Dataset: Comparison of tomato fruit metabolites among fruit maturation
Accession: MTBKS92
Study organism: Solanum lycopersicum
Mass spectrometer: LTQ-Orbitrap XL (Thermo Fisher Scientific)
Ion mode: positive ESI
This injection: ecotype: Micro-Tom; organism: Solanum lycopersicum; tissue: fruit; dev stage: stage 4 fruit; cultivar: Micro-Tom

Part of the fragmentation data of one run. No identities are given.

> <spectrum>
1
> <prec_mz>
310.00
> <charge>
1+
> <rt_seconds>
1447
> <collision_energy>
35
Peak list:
309.71: 100
291.70: 1
267.71: 2
$$$$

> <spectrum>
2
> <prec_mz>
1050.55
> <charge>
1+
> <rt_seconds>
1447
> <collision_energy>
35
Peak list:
1034.21: 26
1033.26: 48
920.43: 6
919.36: 26
918.61: 9
890.22: 7
889.26: 24
888.25: 7
757.14: 7
756.20: 6
727.27: 6
596.20: 18
595.13: 100
594.15: 55
577.13: 7
559.23: 8
434.27: 8
433.07: 73
432.04: 71
415.08: 9
414.16: 14
384.16: 5
$$$$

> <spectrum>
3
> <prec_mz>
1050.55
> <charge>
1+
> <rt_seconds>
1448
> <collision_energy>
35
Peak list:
1050.26: 100
1033.27: 13
1032.22: 20
1003.30: 1
919.14: 5
918.20: 13
889.18: 3
888.18: 10
756.14: 4
726.13: 4
595.13: 13
594.16: 57
576.11: 5
558.11: 5
546.15: 2
540.03: 1
510.22: 1
433.14: 9
432.05: 51
415.08: 2
414.07: 8
384.09: 4
$$$$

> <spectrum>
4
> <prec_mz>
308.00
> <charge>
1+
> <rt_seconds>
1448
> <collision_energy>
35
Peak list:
307.69: 100
265.63: 2
$$$$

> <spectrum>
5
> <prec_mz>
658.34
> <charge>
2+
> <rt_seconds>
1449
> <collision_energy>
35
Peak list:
843.17: 100
842.10: 74
755.46: 5
681.07: 10
680.05: 26
658.08: 50
641.07: 50
626.69: 10
623.17: 10
622.37: 13
618.74: 7
594.40: 8
567.94: 6
495.68: 6
466.96: 6
457.43: 5
456.42: 41
435.94: 20
327.92: 5
324.81: 9
294.82: 26
240.62: 9
$$$$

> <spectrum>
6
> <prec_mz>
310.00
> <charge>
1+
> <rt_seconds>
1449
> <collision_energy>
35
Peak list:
309.69: 100
291.84: 1
267.72: 2
$$$$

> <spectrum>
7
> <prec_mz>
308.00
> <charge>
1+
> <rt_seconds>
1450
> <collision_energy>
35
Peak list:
307.64: 100
290.80: 1
289.75: 1
279.82: 1
272.73: 1
271.72: 1
266.76: 1
265.61: 2
114.85: 1
$$$$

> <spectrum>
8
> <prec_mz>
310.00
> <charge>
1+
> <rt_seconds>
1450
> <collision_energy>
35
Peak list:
309.63: 100
292.82: 1
291.88: 1
291.04: 1
281.81: 1
273.82: 1
268.83: 1
267.66: 2
266.30: 1
263.77: 1
251.97: 1
246.05: 1
243.78: 1
123.96: 1
$$$$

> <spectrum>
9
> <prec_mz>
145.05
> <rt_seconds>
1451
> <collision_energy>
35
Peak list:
144.75: 100
98.87: 1
$$$$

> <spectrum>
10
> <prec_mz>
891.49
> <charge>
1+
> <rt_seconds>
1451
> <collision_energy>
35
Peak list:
891.41: 3
882.36: 3
872.84: 27
872.13: 10
854.92: 4
758.73: 100
758.06: 8
740.59: 6
728.73: 85
728.12: 9
710.79: 33
710.18: 4
596.76: 47
578.94: 12
578.29: 6
566.66: 7
560.74: 10
435.13: 5
434.37: 3
416.89: 16
398.98: 10
380.88: 4
$$$$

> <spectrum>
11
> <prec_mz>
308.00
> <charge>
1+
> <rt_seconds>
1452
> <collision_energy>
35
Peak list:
307.67: 100
289.73: 1
265.70: 2
$$$$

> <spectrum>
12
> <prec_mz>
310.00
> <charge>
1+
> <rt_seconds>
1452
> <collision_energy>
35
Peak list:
309.61: 100
300.87: 1
292.83: 1
291.88: 1
281.75: 1
268.72: 1
267.60: 2
263.72: 1
251.82: 1
250.96: 1
245.83: 1
226.26: 1
201.89: 1
173.80: 1
$$$$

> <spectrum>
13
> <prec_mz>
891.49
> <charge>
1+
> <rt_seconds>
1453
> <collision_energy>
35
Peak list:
891.26: 6
882.84: 8
872.83: 42
758.69: 100
729.91: 4
728.77: 92
728.13: 4
710.89: 27
710.11: 5
693.20: 3
692.46: 3
596.69: 31
578.87: 19
567.01: 5
560.49: 4
548.58: 2
434.78: 5
416.84: 11
398.90: 12
381.01: 5
283.12: 3
$$$$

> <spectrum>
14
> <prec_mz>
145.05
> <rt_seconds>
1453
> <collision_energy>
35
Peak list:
123.84: 100
$$$$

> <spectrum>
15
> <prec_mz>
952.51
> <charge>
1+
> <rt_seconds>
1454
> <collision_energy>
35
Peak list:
952.83: 10
942.15: 7
934.47: 53
933.60: 29
931.79: 14
920.08: 9
917.15: 8
916.51: 14
891.74: 9
810.22: 16
773.05: 9
772.34: 59
771.72: 49
771.02: 35
754.93: 22
754.23: 11
753.09: 10
610.87: 100
610.26: 97
609.14: 28
593.01: 15
431.05: 12
$$$$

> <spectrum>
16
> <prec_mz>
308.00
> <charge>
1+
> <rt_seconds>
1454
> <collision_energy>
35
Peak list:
307.65: 100
292.75: 1
290.83: 1
289.91: 1
287.88: 1
285.70: 1
284.31: 1
280.92: 1
279.86: 1
277.77: 1
266.85: 1
265.56: 1
244.75: 1
243.72: 1
239.86: 1
180.82: 1
178.79: 1
$$$$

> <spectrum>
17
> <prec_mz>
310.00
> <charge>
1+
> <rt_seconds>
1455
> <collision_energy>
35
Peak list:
309.67: 100
291.79: 1
267.65: 1
$$$$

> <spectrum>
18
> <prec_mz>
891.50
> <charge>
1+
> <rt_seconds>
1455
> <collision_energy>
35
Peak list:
883.41: 4
882.39: 24
872.87: 79
871.06: 5
817.39: 8
802.00: 8
794.16: 4
758.93: 100
758.26: 34
740.69: 5
728.75: 100
710.79: 41
701.16: 7
692.68: 6
596.78: 35
579.00: 11
578.34: 8
566.85: 15
560.72: 8
553.95: 4
416.87: 8
398.90: 13
$$$$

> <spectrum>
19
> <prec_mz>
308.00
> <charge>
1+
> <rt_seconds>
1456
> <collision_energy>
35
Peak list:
307.68: 100
289.69: 1
265.62: 2
$$$$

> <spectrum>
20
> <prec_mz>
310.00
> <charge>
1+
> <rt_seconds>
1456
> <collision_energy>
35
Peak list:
309.67: 100
291.80: 1
267.64: 2
$$$$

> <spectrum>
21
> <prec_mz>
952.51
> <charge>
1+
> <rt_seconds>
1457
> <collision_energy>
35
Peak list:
943.22: 26
935.28: 5
934.64: 8
933.81: 40
933.10: 12
931.84: 8
919.97: 4
915.66: 9
914.43: 6
811.18: 9
773.01: 6
772.35: 9
771.50: 30
770.54: 12
769.55: 9
763.18: 9
754.94: 22
683.69: 10
610.46: 100
609.06: 20
592.90: 20
431.07: 8
$$$$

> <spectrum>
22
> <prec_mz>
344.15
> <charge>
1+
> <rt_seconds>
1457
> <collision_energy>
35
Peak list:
343.86: 100
326.71: 2
325.78: 1
176.71: 22
$$$$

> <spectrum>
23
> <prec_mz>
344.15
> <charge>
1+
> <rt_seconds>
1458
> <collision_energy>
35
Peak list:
343.80: 100
326.90: 1
326.20: 1
176.73: 22
$$$$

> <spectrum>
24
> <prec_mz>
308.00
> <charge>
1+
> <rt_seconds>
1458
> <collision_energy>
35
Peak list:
307.68: 100
289.75: 1
265.71: 2
$$$$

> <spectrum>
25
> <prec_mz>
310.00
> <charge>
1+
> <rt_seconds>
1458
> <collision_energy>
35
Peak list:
309.67: 100
291.71: 1
267.60: 2
$$$$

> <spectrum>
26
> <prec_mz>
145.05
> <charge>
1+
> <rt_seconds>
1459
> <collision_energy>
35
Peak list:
144.73: 100
138.91: 1
$$$$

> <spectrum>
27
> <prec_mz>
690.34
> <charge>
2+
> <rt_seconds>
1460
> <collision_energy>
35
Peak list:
906.98: 72
905.90: 100
828.28: 6
743.78: 22
690.02: 8
672.95: 8
670.22: 4
659.13: 11
609.52: 10
599.61: 15
543.03: 5
535.13: 14
534.06: 10
529.45: 7
519.65: 5
486.84: 5
456.37: 18
381.73: 10
325.64: 5
324.55: 17
294.93: 17
294.24: 5
$$$$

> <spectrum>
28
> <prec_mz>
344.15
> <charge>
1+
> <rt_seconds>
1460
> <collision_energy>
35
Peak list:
343.82: 100
326.80: 1
176.72: 24
$$$$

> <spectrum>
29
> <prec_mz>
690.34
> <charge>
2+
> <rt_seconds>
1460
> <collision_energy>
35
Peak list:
906.89: 100
905.83: 70
744.87: 21
743.96: 17
681.30: 3
672.83: 10
672.14: 3
658.81: 5
618.38: 4
600.08: 7
543.46: 6
525.61: 6
519.59: 5
486.19: 3
457.67: 11
456.42: 24
455.78: 3
325.78: 3
324.66: 11
295.69: 5
294.66: 20
$$$$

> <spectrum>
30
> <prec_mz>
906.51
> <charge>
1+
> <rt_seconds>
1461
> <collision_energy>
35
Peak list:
870.79: 24
870.10: 5
739.00: 6
709.09: 4
577.11: 100
415.02: 2
$$$$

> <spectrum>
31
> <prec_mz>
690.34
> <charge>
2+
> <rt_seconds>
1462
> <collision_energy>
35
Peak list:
907.10: 25
905.98: 100
905.27: 10
763.03: 4
744.75: 12
743.83: 26
687.58: 4
673.07: 3
672.16: 8
658.83: 3
657.94: 7
619.54: 3
618.32: 3
609.95: 7
599.81: 3
533.79: 5
529.39: 4
518.85: 3
456.63: 24
455.74: 9
324.65: 11
294.61: 15
$$$$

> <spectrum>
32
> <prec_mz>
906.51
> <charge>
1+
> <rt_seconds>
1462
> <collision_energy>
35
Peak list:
870.77: 24
869.89: 3
756.38: 2
738.99: 6
709.11: 4
577.09: 100
$$$$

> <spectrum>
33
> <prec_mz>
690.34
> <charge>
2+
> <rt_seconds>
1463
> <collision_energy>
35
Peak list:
906.93: 100
905.92: 61
744.90: 18
743.82: 20
689.97: 2
672.40: 4
658.98: 4
618.97: 2
618.03: 3
615.03: 3
601.94: 2
600.04: 10
543.24: 2
525.67: 4
518.93: 4
457.55: 6
456.47: 25
455.65: 3
397.13: 2
324.63: 12
295.73: 4
294.70: 23
$$$$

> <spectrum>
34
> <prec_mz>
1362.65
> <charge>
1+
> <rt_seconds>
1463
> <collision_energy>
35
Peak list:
1327.08: 48
1326.23: 32
1323.79: 3
1212.69: 5
1195.28: 4
1194.41: 18
1192.80: 6
1165.52: 3
1164.73: 36
1047.81: 8
1033.16: 26
1003.00: 17
901.01: 18
871.07: 29
865.09: 4
738.89: 18
709.07: 11
708.46: 16
577.17: 52
564.48: 5
528.86: 3
415.12: 100
$$$$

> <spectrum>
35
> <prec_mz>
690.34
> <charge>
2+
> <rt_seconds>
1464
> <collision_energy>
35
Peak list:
906.93: 40
905.82: 100
762.87: 5
744.90: 26
743.88: 32
672.70: 12
658.01: 11
625.18: 6
618.19: 7
605.25: 5
543.27: 10
535.05: 15
525.30: 5
508.12: 6
486.42: 7
457.77: 6
456.85: 15
456.24: 20
455.07: 7
423.84: 4
324.74: 11
294.59: 24
$$$$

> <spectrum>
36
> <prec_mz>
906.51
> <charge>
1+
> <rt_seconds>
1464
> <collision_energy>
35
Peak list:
870.89: 21
870.08: 5
738.91: 7
709.26: 3
577.12: 100
$$$$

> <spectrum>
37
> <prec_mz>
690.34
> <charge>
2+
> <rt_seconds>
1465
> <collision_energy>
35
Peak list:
906.85: 100
905.86: 51
905.14: 7
744.84: 21
743.92: 26
681.16: 3
672.57: 6
658.81: 4
618.50: 4
614.52: 3
599.88: 9
598.76: 3
534.39: 4
525.31: 4
486.53: 3
457.56: 5
456.60: 20
455.86: 9
397.05: 3
324.56: 9
295.67: 3
294.60: 23
$$$$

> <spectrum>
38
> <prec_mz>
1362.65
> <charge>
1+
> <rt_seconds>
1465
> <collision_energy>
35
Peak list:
1327.12: 39
1326.27: 46
1194.91: 17
1192.71: 6
1165.33: 23
1164.72: 26
1163.65: 14
1033.18: 61
1032.48: 18
1002.71: 20
901.37: 12
871.65: 7
870.81: 44
853.13: 8
739.15: 16
738.47: 13
709.21: 46
708.59: 29
690.85: 5
577.12: 89
541.06: 8
415.13: 100
$$$$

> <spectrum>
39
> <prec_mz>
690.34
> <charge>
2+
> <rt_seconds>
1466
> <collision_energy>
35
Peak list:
1179.79: 20
924.94: 17
906.76: 89
905.98: 100
744.97: 25
690.16: 73
686.94: 21
685.83: 21
673.20: 36
672.09: 48
658.93: 39
657.90: 22
646.57: 29
631.30: 16
599.98: 24
543.22: 14
534.98: 17
525.68: 16
457.28: 17
381.93: 20
294.78: 33
210.76: 16
$$$$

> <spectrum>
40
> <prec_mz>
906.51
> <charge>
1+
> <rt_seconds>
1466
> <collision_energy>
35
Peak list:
870.80: 23
870.11: 5
756.43: 2
739.01: 7
709.08: 3
577.06: 100
415.11: 2
$$$$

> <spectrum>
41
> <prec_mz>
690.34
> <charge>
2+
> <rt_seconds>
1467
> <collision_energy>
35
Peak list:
906.91: 100
905.99: 70
744.97: 23
743.82: 22
681.24: 4
672.79: 11
658.80: 8
619.45: 3
618.35: 7
615.17: 4
600.44: 8
599.69: 9
543.03: 2
525.82: 7
486.44: 3
457.55: 11
456.45: 26
455.52: 3
396.97: 3
324.51: 12
295.59: 6
294.63: 27
$$$$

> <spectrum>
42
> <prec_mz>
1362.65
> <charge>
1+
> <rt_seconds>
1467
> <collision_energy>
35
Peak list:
1326.76: 55
1325.89: 10
1324.63: 3
1194.69: 13
1193.36: 3
1165.38: 10
1164.74: 22
1033.11: 56
1032.38: 4
1002.96: 6
1002.25: 3
901.02: 13
870.82: 43
840.90: 4
756.43: 2
739.02: 19
709.00: 23
708.32: 10
594.55: 2
577.07: 53
415.13: 100
$$$$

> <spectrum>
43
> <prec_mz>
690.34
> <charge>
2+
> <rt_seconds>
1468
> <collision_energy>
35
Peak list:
905.70: 64
884.55: 14
744.50: 33
690.18: 100
672.89: 75
660.46: 14
658.80: 42
638.24: 18
631.26: 10
618.55: 13
616.32: 11
613.29: 13
545.94: 19
529.29: 24
522.13: 14
493.90: 12
469.09: 10
456.44: 22
382.01: 10
375.47: 18
365.88: 17
295.71: 12
$$$$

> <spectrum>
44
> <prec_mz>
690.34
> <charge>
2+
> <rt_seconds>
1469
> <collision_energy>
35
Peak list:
926.28: 3
908.10: 4
906.93: 100
905.83: 56
744.97: 17
744.13: 10
681.83: 8
673.04: 13
672.11: 4
658.99: 8
655.17: 3
619.16: 3
599.80: 4
543.52: 6
529.46: 5
525.72: 5
519.39: 5
457.45: 5
456.37: 17
324.66: 6
295.88: 4
294.66: 19
$$$$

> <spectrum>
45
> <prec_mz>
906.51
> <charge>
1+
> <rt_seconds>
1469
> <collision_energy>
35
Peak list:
870.81: 21
870.07: 5
738.88: 8
709.24: 3
577.09: 100
415.09: 2
$$$$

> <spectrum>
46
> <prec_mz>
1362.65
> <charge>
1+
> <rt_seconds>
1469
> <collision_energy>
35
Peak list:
1344.01: 2
1326.77: 75
1325.74: 12
1195.36: 4
1194.63: 20
1164.97: 33
1164.34: 8
1033.30: 34
1032.62: 14
1002.82: 6
912.23: 3
901.05: 14
871.08: 30
870.46: 12
840.46: 2
739.00: 17
708.88: 51
594.15: 2
588.46: 2
577.05: 55
415.05: 100
397.02: 3
$$$$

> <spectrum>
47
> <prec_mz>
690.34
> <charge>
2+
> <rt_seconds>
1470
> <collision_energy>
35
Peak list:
906.41: 33
690.15: 90
684.60: 82
672.79: 66
668.79: 38
658.87: 100
657.94: 11
652.37: 33
647.14: 21
609.44: 28
601.67: 26
595.04: 40
543.43: 17
528.14: 16
482.74: 13
474.13: 13
442.93: 12
382.96: 25
373.97: 13
364.01: 17
240.52: 17
235.08: 16
$$$$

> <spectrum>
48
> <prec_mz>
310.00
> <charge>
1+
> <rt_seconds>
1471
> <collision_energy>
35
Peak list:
309.64: 100
291.80: 1
281.80: 1
268.81: 1
267.70: 2
263.77: 1
251.92: 1
250.89: 1
246.18: 1
241.76: 1
$$$$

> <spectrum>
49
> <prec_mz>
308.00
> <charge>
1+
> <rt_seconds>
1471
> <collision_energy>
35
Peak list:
307.67: 100
265.69: 1
$$$$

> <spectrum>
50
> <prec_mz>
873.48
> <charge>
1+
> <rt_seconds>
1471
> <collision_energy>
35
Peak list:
741.06: 2
710.86: 6
710.20: 3
579.09: 100
578.45: 10
417.02: 15
$$$$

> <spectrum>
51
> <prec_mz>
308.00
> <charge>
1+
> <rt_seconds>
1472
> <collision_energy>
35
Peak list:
307.69: 100
289.75: 1
265.66: 2
$$$$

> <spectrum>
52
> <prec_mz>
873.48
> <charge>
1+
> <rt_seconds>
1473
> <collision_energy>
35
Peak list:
740.83: 4
710.89: 7
579.16: 100
578.46: 12
417.02: 19
$$$$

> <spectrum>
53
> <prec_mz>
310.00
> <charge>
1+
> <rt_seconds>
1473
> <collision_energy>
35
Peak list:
309.63: 100
300.92: 1
292.89: 1
291.78: 1
290.94: 1
281.73: 1
274.01: 1
267.61: 2
251.83: 1
249.89: 1
161.91: 1
$$$$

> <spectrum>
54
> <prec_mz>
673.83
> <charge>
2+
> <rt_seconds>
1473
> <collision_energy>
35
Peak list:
1120.50: 9
1119.49: 27
1118.40: 85
1117.43: 46
806.60: 22
773.08: 19
673.86: 100
669.22: 15
656.79: 19
656.13: 58
630.13: 20
610.06: 13
597.88: 10
592.50: 17
575.26: 17
574.23: 11
559.77: 27
541.71: 10
519.30: 14
470.39: 10
456.32: 12
228.86: 23
$$$$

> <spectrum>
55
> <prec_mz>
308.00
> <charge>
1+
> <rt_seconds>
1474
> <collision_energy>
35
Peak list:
307.68: 100
289.92: 1
265.67: 2
$$$$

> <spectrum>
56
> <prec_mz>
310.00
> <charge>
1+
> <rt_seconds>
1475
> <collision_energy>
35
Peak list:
309.69: 100
291.90: 1
267.65: 2
$$$$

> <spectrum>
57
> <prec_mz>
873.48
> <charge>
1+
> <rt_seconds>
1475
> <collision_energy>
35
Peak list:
740.62: 3
711.17: 7
710.42: 4
578.98: 100
417.01: 18
$$$$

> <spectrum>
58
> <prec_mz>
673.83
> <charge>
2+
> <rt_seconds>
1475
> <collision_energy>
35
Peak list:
1120.82: 12
1119.51: 14
1118.16: 100
1116.59: 38
1069.30: 12
774.15: 12
674.10: 64
655.93: 36
655.13: 11
653.81: 13
638.40: 37
610.13: 10
608.15: 20
559.70: 13
540.67: 11
458.92: 13
430.75: 23
364.74: 11
362.72: 11
355.73: 15
229.88: 26
228.71: 25
$$$$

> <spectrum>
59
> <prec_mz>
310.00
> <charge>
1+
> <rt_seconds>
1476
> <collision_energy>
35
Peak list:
309.70: 100
291.86: 1
267.66: 2
$$$$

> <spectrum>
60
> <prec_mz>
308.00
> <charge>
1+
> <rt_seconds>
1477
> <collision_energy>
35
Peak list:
307.67: 100
289.84: 1
265.73: 2
$$$$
